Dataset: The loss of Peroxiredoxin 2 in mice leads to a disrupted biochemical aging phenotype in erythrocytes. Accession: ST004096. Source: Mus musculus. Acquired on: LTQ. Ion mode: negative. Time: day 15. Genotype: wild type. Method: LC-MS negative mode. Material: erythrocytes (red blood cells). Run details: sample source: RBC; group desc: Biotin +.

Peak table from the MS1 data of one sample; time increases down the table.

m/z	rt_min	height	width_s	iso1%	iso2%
468.5	4.93	2.3e3	2	-	-
628.1	4.93	2.3e3	3	-	-
831.3	4.93	2.1e3	3	-	-
399.6	4.93	2.0e3	5	-	-
565.4	4.93	1.9e3	2	-	-
384.6	4.93	1.9e3	6	-	-
458.5	4.93	1.8e3	3	-	-
640.4	4.93	1.7e3	3	-	-
353.3	4.93	1.7e3	5	-	-
460.2	4.93	1.7e3	2	-	-
613.1	4.93	1.6e3	5	-	-
424.2	4.93	1.5e3	3	-	-
422.3	4.93	1.4e3	7	-	-
527.8	4.93	1.3e3	3	-	-
276.2	4.93	1.1e3	2	-	-
321.5	4.93	1.0e3	7	-	-
379.3	4.93	6.5e3	2	-	-
210.1	4.93	5.6e3	2	-	-
242.3	4.93	4.6e3	3	-	-
429.1	4.93	4.3e3	3	-	-
265.0	4.93	3.6e3	6	-	-
557.3	4.93	3.6e3	2	-	-
369.2	4.93	2.4e3	3	-	-
176.2	4.93	2.3e3	6	-	-
665.2	4.93	2.2e3	2	-	-
433.2	4.93	2.1e3	4	-	-
607.5	4.93	2.0e3	3	-	-
543.2	4.93	2.0e3	4	-	-
765.4	4.93	1.9e3	3	54	-
365.0	4.93	1.9e3	2	-	-
378.2	4.93	1.7e3	3	-	-
529.7	4.93	1.6e3	2	-	-
673.7	4.93	1.6e3	5	-	-
354.3	4.93	1.5e3	2	-	-
623.2	4.93	1.5e3	2	-	-
582.1	4.93	1.4e3	5	-	-
680.2	4.93	1.4e3	2	-	-
592.4	4.93	1.2e3	5	-	-
435.7	4.93	1.2e3	8	-	-
439.3	4.93	1.1e3	4	-	-
504.4	4.93	1.1e3	4	-	-
266.3	4.94	8.7e3	2	-	-
228.3	4.94	5.9e3	3	-	-
356.7	4.94	4.3e3	3	38	-
209.1	4.94	4.0e3	3	-	-
488.3	4.94	3.5e3	2	-	-
484.4	4.94	3.0e3	2	-	-
674.1	4.94	2.5e3	3	-	-
375.2	4.94	2.1e3	4	-	-
309.2	4.94	1.8e3	7	-	-
518.3	4.94	1.4e3	4	-	-
445.3	4.94	1.4e3	6	-	-
227.2	4.95	9.9e3	2	-	-
377.2	4.95	2.3e3	3	-	-
474.8	4.95	2.3e3	4	-	-
323.4	4.95	1.6e3	7	-	-
481.7	4.95	1.6e3	3	-	-
351.2	4.95	1.6e3	4	-	-
459.3	4.95	1.5e3	4	-	-
404.6	4.95	1.3e3	8	-	-
791.2	4.95	1.3e3	4	74	-
581.3	4.95	1.2e3	2	-	-
250.3	4.96	7.4e3	3	-	-
285.3	4.96	5.6e3	2	-	-
606.0	4.96	3.7e3	3	-	-
417.0	4.96	2.2e3	12	-	-
409.3	4.96	1.8e3	4	-	-
506.0	4.96	1.5e3	2	-	-
666.0	4.96	1.2e3	9	-	-
451.3	4.96	1.1e3	4	-	-
617.5	4.96	9.7e2	4	-	-
312.4	4.96	4.7e3	4	-	-
361.0	4.96	2.0e3	3	-	-
244.9	4.96	1.8e3	8	-	-
362.3	4.96	1.7e3	2	-	-
378.8	4.96	1.7e3	1	-	-
558.6	4.96	1.6e3	4	-	-
411.3	4.96	1.2e3	6	-	-
311.1	4.97	1.2e4	3	-	-
360.3	4.97	3.6e3	2	-	-
524.5	4.97	1.8e3	8	-	-
919.0	4.97	1.4e3	3	76	-
460.9	4.97	1.3e3	3	-	-
480.2	4.98	3.7e3	3	-	-
446.6	4.98	1.9e3	2	-	-
387.1	4.98	1.8e3	3	-	-
708.2	4.98	1.6e3	3	-	-
385.0	4.98	1.3e3	4	-	-
367.3	4.98	1.2e3	3	-	-
390.7	4.98	1.2e3	5	-	-
218.0	4.98	1.0e3	5	-	-
370.1	4.98	1.0e3	4	-	-
372.2	4.98	1.8e3	4	-	-
695.0	4.98	1.7e3	2	-	-
324.3	4.98	1.6e3	2	-	-
415.4	4.98	1.5e3	2	-	-
260.4	4.98	1.4e3	2	-	-
574.2	4.98	1.3e3	2	-	-
508.8	4.98	1.2e3	2	-	-
457.6	4.98	1.2e3	4	-	-
